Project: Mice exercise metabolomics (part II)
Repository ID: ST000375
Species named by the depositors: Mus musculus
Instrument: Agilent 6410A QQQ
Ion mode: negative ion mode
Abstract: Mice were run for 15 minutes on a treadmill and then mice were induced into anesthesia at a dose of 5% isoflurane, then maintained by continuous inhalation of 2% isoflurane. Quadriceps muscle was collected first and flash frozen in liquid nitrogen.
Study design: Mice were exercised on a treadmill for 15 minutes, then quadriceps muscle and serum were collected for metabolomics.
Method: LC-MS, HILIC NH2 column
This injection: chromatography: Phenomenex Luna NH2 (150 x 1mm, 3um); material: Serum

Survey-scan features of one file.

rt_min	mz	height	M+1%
3.70	759.319	1.4e3	-
3.71	427.126	5.0e3	-
3.71	337.222	3.4e3	-
3.71	533.450	2.8e3	37
3.71	163.057	2.2e3	-
3.71	311.288	2.2e3	-
3.71	899.535	2.1e3	52
3.71	959.543	1.9e3	-
3.71	429.125	1.8e3	-
3.71	321.237	1.6e3	-
3.71	549.236	1.6e3	-
3.71	1176.239	1.5e3	-
3.73	264.885	2.8e3	-
3.73	467.303	2.3e3	-
3.73	555.436	1.5e3	-
3.73	795.517	1.3e3	-
3.75	309.274	5.8e3	-
3.75	101.020	3.5e3	-
3.75	877.546	2.9e3	59
3.75	873.517	2.8e3	45
3.75	85.026	2.4e3	-
3.75	377.080	1.6e3	-
3.75	95.010	1.4e3	-
3.76	307.259	5.7e3	-
3.76	331.258	3.4e3	-
3.76	243.216	2.9e3	-
3.76	455.370	2.9e3	33
3.76	128.068	2.2e3	-
3.76	310.273	2.1e3	-
3.76	781.485	1.9e3	-
3.76	312.832	1.9e3	-
3.76	289.190	1.5e3	-
3.76	477.302	1.3e3	-
3.78	349.204	5.6e3	-
3.78	310.836	3.6e3	-
3.78	149.047	1.9e3	-
3.78	421.281	1.8e3	-
3.78	247.038	1.5e3	-
3.78	335.220	1.3e3	-
3.80	579.387	6.2e3	47
